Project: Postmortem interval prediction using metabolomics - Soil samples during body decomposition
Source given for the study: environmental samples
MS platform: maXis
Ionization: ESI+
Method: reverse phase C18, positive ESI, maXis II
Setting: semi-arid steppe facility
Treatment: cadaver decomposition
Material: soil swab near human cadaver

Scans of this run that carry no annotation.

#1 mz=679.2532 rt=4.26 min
top [70-100%]: 365.132 | high [30-70%]: 337.105 | mid [10-30%]: 338.107,366.140 | low [0-10%]: 367.146

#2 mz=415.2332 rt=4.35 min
top [70-100%]: 415.233 | high [30-70%]: 189.115,227.131,261.109 | mid [10-30%]: 109.052,125.081,143.118,153.100,154.085,155.102,203.133,212.114,379.266,397.241

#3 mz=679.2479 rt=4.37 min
top [70-100%]: 365.134 | high [30-70%]: 337.105 | mid [10-30%]: 338.108,366.136 | low [0-10%]: 351.216

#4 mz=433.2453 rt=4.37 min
top [70-100%]: 227.128,233.086,415.230 | high [30-70%]: 125.094,189.109,245.144 | mid [10-30%]: 121.104,175.092,190.098,227.076,326.118,387.094,416.245,416.276

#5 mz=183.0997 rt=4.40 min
top [70-100%]: 124.049 | high [30-70%]: 85.018 | mid [10-30%]: 143.103

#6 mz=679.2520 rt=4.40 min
top [70-100%]: 365.134 | high [30-70%]: 337.105 | mid [10-30%]: 338.105,366.135 | low [0-10%]: 351.212,365.022

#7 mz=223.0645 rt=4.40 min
top [70-100%]: 181.117,207.032 | high [30-70%]: 181.043,190.997,191.983,205.120,210.012

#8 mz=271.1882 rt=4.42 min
top [70-100%]: 271.188 | mid [10-30%]: 93.067,109.100,111.085,158.994,197.142,217.067,229.070,233.183,235.211,252.198 | low [0-10%]: 103.068,211.161,234.128

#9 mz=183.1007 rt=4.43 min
top [70-100%]: 183.099 | mid [10-30%]: 149.100,167.019,181.080 | low [0-10%]: 141.941,159.946

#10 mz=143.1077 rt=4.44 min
top [70-100%]: 143.109 | mid [10-30%]: 78.007,97.104,125.094 | low [0-10%]: 98.106,126.088

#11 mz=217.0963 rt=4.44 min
top [70-100%]: 217.094 | mid [10-30%]: 105.036,177.073,215.021 | low [0-10%]: 105.014,159.109,173.129,174.975,178.026,180.144,188.127,201.147,209.063

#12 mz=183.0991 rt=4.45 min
top [70-100%]: 183.100 | high [30-70%]: 159.971 | mid [10-30%]: 109.066,121.106,123.088,123.114,131.979,141.958,160.986 | low [0-10%]: 167.151

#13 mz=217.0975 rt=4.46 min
top [70-100%]: 113.098,177.083,195.093 | high [30-70%]: 197.026,200.129,209.094,215.004 | mid [10-30%]: 89.921,135.114

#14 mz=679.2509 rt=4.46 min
top [70-100%]: 365.136 | high [30-70%]: 337.104 | mid [10-30%]: 366.137 | low [0-10%]: 338.107,367.142

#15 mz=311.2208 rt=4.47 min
top [70-100%]: 293.191,293.215 | high [30-70%]: 95.083,107.046,111.042,127.112,157.114,171.118,177.067,179.106,185.130,193.135,293.129,309.207

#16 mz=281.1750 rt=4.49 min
top [70-100%]: 281.171 | mid [10-30%]: 119.081,198.089 | low [0-10%]: 109.105,110.110,141.055,165.084,207.045,227.177,257.086,263.159,263.192,279.117,279.203

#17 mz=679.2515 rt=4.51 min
top [70-100%]: 365.134 | high [30-70%]: 337.104 | mid [10-30%]: 338.109,366.137

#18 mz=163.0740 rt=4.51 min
top [70-100%]: 163.078 | high [30-70%]: 105.038 | mid [10-30%]: 105.024

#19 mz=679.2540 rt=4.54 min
top [70-100%]: 365.134 | high [30-70%]: 337.104 | mid [10-30%]: 366.140 | low [0-10%]: 338.109

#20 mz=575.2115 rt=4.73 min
top [70-100%]: 337.100 | high [30-70%]: 261.113,365.135 | mid [10-30%]: 233.082,338.105,366.139 | low [0-10%]: 228.121,262.119,277.171,335.149,339.107,353.061,369.406,461.241

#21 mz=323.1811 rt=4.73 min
top [70-100%]: 305.158,321.160 | high [30-70%]: 137.035,165.077,199.062,203.132,205.064,261.153,265.149,269.151,283.061,305.225,321.208 | mid [10-30%]: 163.148

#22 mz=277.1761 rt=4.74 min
top [70-100%]: 277.175 | low [0-10%]: 109.100,172.104,177.115,192.110,207.143,233.111,233.135,235.046,261.169,261.190,261.226,275.150,275.281

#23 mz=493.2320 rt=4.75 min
top [70-100%]: 337.106 | high [30-70%]: 154.024,167.106,177.036,185.134,250.047,261.113,278.100,305.138,315.218,323.240,337.076,381.159,407.013

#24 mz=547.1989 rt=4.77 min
top [70-100%]: 337.101 | mid [10-30%]: 233.084,338.113 | low [0-10%]: 193.133,245.116,261.119,283.154,308.203,333.168,337.051,387.239,401.224,529.303,545.272

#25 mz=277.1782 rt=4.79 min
top [70-100%]: 277.175 | mid [10-30%]: 96.083,121.092,147.090,217.197,218.153,231.220 | low [0-10%]: 157.066,191.084,205.093,207.054,207.134,247.087,273.001

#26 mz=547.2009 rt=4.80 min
top [70-100%]: 337.100 | high [30-70%]: 338.113 | mid [10-30%]: 233.078,296.130,337.158 | low [0-10%]: 109.101,163.072,189.109,217.074,247.942,309.207,310.242,545.263,545.340

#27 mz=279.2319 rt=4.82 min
top [70-100%]: 93.068,107.074,114.094,137.110,137.140,167.098,237.077,244.208,245.209,262.131,267.039,271.088 | high [30-70%]: 135.072,225.066

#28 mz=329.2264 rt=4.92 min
top [70-100%]: 265.217 | high [30-70%]: 118.087,149.068,295.193,313.224 | mid [10-30%]: 153.094,159.106,257.180,261.024,266.224,292.203,293.193,327.130,327.227

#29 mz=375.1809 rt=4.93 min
top [70-100%]: 375.176 | mid [10-30%]: 149.060,151.093,175.154,213.092,233.084,239.131,261.106,262.123,355.211,356.243,373.145 | low [0-10%]: 178.127,228.125

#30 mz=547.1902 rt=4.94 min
top [70-100%]: 337.103 | mid [10-30%]: 233.074,338.092 | low [0-10%]: 125.106,227.097,255.038,301.101,334.143,337.044,395.216,494.401,509.201,545.319,545.356

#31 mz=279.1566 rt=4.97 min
top [70-100%]: 279.155 | low [0-10%]: 181.127,185.144,218.139,223.100,223.168,237.142,239.142,243.207,245.246,260.176,261.223,262.226,263.241

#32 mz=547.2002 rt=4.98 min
top [70-100%]: 337.100 | high [30-70%]: 338.108 | mid [10-30%]: 233.076,337.049 | low [0-10%]: 99.044,331.179,338.036,338.064,489.222,499.168,531.348,545.194,545.229,545.316

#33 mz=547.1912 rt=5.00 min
top [70-100%]: 337.107 | mid [10-30%]: 233.078,338.092 | low [0-10%]: 211.123,303.170,304.167,307.094,336.928,338.263,339.118,365.119,427.254,526.950,545.318

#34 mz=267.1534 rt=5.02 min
top [70-100%]: 267.157 | low [0-10%]: 135.081,141.128,147.110,155.042,196.984,201.025,205.206,227.185,231.086,249.138,249.184,250.193

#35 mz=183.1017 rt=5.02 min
top [70-100%]: 183.098 | mid [10-30%]: 125.062,131.979,141.936,170.054 | low [0-10%]: 165.131

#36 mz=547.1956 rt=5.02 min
top [70-100%]: 337.104 | mid [10-30%]: 233.073,338.107,387.231,529.342,545.331 | low [0-10%]: 98.104,153.072,189.112,211.097,339.938,383.185,512.189,529.294

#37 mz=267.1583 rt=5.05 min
top [70-100%]: 113.093,179.069,207.136,249.128 | high [30-70%]: 83.088,95.051,95.089,142.027,169.122,179.141,223.196,251.206,259.123,265.137

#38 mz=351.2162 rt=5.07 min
top [70-100%]: 351.214 | high [30-70%]: 349.192 | mid [10-30%]: 99.084,151.096,179.075,197.072,233.085,240.068,243.086,261.041,275.137 | low [0-10%]: 311.064,331.177,335.162

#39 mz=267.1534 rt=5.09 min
top [70-100%]: 267.149 | high [30-70%]: 249.144 | mid [10-30%]: 234.157,243.052,243.074 | low [0-10%]: 249.181,265.254

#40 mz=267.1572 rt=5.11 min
top [70-100%]: 267.158 | mid [10-30%]: 209.112 | low [0-10%]: 105.019,155.100,218.107,239.172,243.120,245.054,249.075,249.102,249.141,251.106,261.098,265.257

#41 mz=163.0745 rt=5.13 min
top [70-100%]: 163.076 | mid [10-30%]: 105.028

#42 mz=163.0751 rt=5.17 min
top [70-100%]: 105.035,163.079

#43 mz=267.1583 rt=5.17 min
top [70-100%]: 267.159 | mid [10-30%]: 137.109,153.093,159.105,178.971,179.092,219.193,224.091,233.097,249.189,251.148 | low [0-10%]: 191.144,198.096,203.152

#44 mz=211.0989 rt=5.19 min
top [70-100%]: 149.057 | mid [10-30%]: 105.030,106.032,175.076,195.138 | low [0-10%]: 122.075,150.051,175.124,193.114

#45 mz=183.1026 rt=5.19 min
top [70-100%]: 97.972,159.960 | high [30-70%]: 141.087

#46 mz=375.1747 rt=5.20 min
top [70-100%]: 375.179 | mid [10-30%]: 105.041,109.106,131.070,149.064,163.019,201.146,227.108,233.065,295.218,326.222,357.186,357.232,373.205

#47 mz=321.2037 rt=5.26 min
top [70-100%]: 151.074,163.013,176.079,189.103,190.870,201.137,227.050,238.216,305.175,319.162,319.227 | high [30-70%]: 141.088,185.090,259.149

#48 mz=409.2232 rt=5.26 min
top [70-100%]: 112.112,149.086,339.211,407.251 | high [30-70%]: 179.190,183.098,201.161,211.160,213.157,233.081,295.233,306.085,339.132,351.160

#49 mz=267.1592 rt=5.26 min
top [70-100%]: 267.161 | mid [10-30%]: 95.047,137.120,145.081,191.109,209.163,221.176,225.032,225.125,233.183,249.158 | low [0-10%]: 153.118,174.095,227.119

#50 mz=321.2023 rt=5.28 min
top [70-100%]: 197.000,243.097,257.125,265.248,285.262,319.164,319.229 | high [30-70%]: 207.133,211.038 | mid [10-30%]: 299.157

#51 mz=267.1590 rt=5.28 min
top [70-100%]: 267.157 | mid [10-30%]: 121.104,215.027,223.062,231.182,251.202,265.149,265.183

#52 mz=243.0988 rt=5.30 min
top [70-100%]: 243.103 | mid [10-30%]: 99.083,207.172 | low [0-10%]: 109.102,167.137,180.158,191.091,197.202,225.152

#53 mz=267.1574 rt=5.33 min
top [70-100%]: 109.108,135.120,143.078 | high [30-70%]: 241.992,255.046,265.181,265.231 | mid [10-30%]: 209.079,265.153

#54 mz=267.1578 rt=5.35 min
top [70-100%]: 83.089,165.019,221.184,223.200,231.205,265.112 | high [30-70%]: 224.981,227.134,231.120,251.136 | mid [10-30%]: 179.084

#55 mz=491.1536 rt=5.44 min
top [70-100%]: 334.095 | mid [10-30%]: 105.036,149.058,371.083,389.088,475.104 | low [0-10%]: 150.062,160.990,179.000,197.008,267.049,285.065,335.090,476.096

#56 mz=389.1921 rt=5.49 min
top [70-100%]: 389.197 | high [30-70%]: 227.127,371.246 | mid [10-30%]: 171.100,201.153,202.145,233.076,372.252,387.271 | low [0-10%]: 98.064,201.108,245.131,245.144,387.193

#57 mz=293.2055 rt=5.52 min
top [70-100%]: 293.206 | mid [10-30%]: 141.136,149.064,181.115,195.147,275.243,277.178,277.195,277.229,291.177 | low [0-10%]: 137.080,153.032,171.091,183.112

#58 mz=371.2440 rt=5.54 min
top [70-100%]: 371.246 | mid [10-30%]: 112.996,125.106,127.113,133.103,189.093,189.116,295.233,323.165,328.219,331.188,351.273,369.250,369.283

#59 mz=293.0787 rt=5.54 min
top [70-100%]: 109.103,277.188,291.194 | high [30-70%]: 97.063,99.085,117.071,149.060,155.058,163.150,177.126,271.048,275.187,275.220,291.240

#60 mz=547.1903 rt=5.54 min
top [70-100%]: 337.103 | high [30-70%]: 338.099 | mid [10-30%]: 233.076,234.088 | low [0-10%]: 163.073,174.962,227.121,335.240,336.996,338.055,339.246,380.738,545.298,545.346

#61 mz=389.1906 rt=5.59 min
top [70-100%]: 389.192 | high [30-70%]: 233.080 | low [0-10%]: 135.121,149.030,181.146,191.100,227.132,232.275,234.079,247.166,279.160,353.227,367.171,370.312

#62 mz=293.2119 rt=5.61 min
top [70-100%]: 151.116 | high [30-70%]: 91.050,105.068,111.073,134.113,143.061,151.033,151.090,176.073,237.142,251.143,275.205,277.190,291.170

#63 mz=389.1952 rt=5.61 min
top [70-100%]: 389.195 | high [30-70%]: 233.079 | low [0-10%]: 137.088,149.094,171.038,176.062,207.178,229.192,233.027,239.212,244.083,281.241,373.205,387.160

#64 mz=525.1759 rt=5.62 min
top [70-100%]: 193.085,523.266 | high [30-70%]: 163.090,229.128,269.140,337.111,352.020,365.100,409.127,487.245,489.151,507.370,523.226,523.310

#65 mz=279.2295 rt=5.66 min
top [70-100%]: 279.225 | mid [10-30%]: 127.109,141.090,147.105,151.078,152.156,167.067,179.109,209.159,217.193,243.130,249.072,261.223,262.215

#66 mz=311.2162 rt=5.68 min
top [70-100%]: 293.203,295.227 | high [30-70%]: 149.058,247.206,294.209 | mid [10-30%]: 109.069,131.081,189.046,207.096,253.139,254.142,267.054,277.209,295.106

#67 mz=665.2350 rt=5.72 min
top [70-100%]: 337.102,351.118 | mid [10-30%]: 338.101,352.123 | low [0-10%]: 339.105,353.124

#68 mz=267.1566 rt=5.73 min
top [70-100%]: 267.158 | mid [10-30%]: 98.988,109.106,121.109,125.098,139.059,155.086,181.118,205.200,210.131,233.196,249.147,251.176,251.196

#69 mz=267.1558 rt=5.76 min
top [70-100%]: 267.158 | high [30-70%]: 251.204 | mid [10-30%]: 137.100,153.125,166.168,183.110,223.205,225.184,231.206,233.209,242.986,248.267,249.221 | low [0-10%]: 205.198

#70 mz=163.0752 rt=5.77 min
top [70-100%]: 163.072 | mid [10-30%]: 105.035 | low [0-10%]: 105.006,126.098

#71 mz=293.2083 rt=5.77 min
top [70-100%]: 293.207 | mid [10-30%]: 165.133,206.085,215.013,216.096,219.200,224.082,257.198,277.210,291.196 | low [0-10%]: 125.099,159.123,179.141,253.140

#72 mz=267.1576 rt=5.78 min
top [70-100%]: 267.159 | mid [10-30%]: 98.990,99.043,141.130,150.093,165.147,167.110,205.185,207.172,223.125,223.211,249.222,264.096,265.216

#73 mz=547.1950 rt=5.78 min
top [70-100%]: 337.108 | mid [10-30%]: 233.084,337.055,338.107,545.357 | low [0-10%]: 234.092,274.199,280.211,301.169,337.025,339.116,365.204,509.326,545.258

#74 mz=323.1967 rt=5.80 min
top [70-100%]: 137.001 | high [30-70%]: 211.069,267.133 | mid [10-30%]: 135.110,155.016,159.009,165.082,193.063,268.132,278.106,281.175,305.241,307.218,321.195

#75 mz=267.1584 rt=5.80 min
top [70-100%]: 215.016,243.061,251.203 | high [30-70%]: 98.954,98.985,107.088,137.100,184.058,208.138,215.190,221.194,227.104,233.212,249.222

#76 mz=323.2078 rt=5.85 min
top [70-100%]: 323.208 | high [30-70%]: 213.048 | mid [10-30%]: 145.082,156.992,172.134,181.071,181.115,193.118,265.249,265.271,269.192,289.135,305.259,321.146

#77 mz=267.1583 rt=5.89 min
top [70-100%]: 267.155 | mid [10-30%]: 81.052,209.195,231.208,249.227,251.197 | low [0-10%]: 102.067,135.070,151.117,191.087,196.100,215.018,233.210,265.149

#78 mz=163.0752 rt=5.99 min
top [70-100%]: 163.078 | high [30-70%]: 105.033 | mid [10-30%]: 106.040

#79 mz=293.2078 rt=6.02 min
top [70-100%]: 293.206 | high [30-70%]: 277.212 | mid [10-30%]: 107.092,109.109,253.030 | low [0-10%]: 139.111,151.113,179.132,183.102,183.141,209.111,213.154,259.210,287.156

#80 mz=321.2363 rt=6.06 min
top [70-100%]: 321.240 | low [0-10%]: 155.106,169.122,201.105,222.124,245.236,263.227,264.713,267.188,281.248,284.154,318.121,319.227

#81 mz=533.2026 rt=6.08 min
top [70-100%]: 163.075,362.125 | high [30-70%]: 105.035,399.105,503.135 | mid [10-30%]: 160.990,363.128,381.099,400.121,504.133,521.133 | low [0-10%]: 197.012,351.143,522.154

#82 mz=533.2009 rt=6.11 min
top [70-100%]: 163.075 | high [30-70%]: 105.033,362.128,503.135 | mid [10-30%]: 160.991,215.024,363.121,381.101,399.114,400.113,504.140,505.148,521.151 | low [0-10%]: 197.012

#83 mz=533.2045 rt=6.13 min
top [70-100%]: 163.077,362.126,503.139 | high [30-70%]: 105.035,399.108,521.154 | mid [10-30%]: 160.990,164.080,363.137,381.103,400.107,503.088,504.136,505.143

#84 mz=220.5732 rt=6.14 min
top [70-100%]: 105.032 | high [30-70%]: 163.072 | mid [10-30%]: 93.073,99.058,105.004,106.026,145.046,163.046,164.075,175.080,197.010,209.025,215.019,216.031

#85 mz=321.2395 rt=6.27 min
top [70-100%]: 319.222 | mid [10-30%]: 85.104,89.060,163.145,231.212,275.143,276.153,307.109,319.166,319.339 | low [0-10%]: 305.374

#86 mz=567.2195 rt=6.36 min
top [70-100%]: 567.218 | mid [10-30%]: 347.112 | low [0-10%]: 133.088,241.222,251.132,319.228,337.095,339.296,348.111,445.180,511.400,549.318,565.330,565.362

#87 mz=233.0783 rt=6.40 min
top [70-100%]: 233.079 | low [0-10%]: 121.111,122.068,185.114,213.103

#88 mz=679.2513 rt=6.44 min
top [70-100%]: 365.134 | high [30-70%]: 337.105 | mid [10-30%]: 366.141,677.449 | low [0-10%]: 338.107,677.396

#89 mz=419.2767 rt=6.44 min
top [70-100%]: 419.280 | low [0-10%]: 125.135,127.130,133.087,163.058,165.081,177.115,239.154,261.085,276.154,311.066,329.195,400.308,417.228

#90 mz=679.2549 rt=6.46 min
top [70-100%]: 365.135 | high [30-70%]: 337.104 | mid [10-30%]: 338.105,366.138,677.438

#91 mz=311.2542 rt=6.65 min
top [70-100%]: 311.256 | low [0-10%]: 138.136,169.094,169.119,184.142,224.781,233.224,253.210,263.103,280.237,292.297,293.216,293.249,309.283
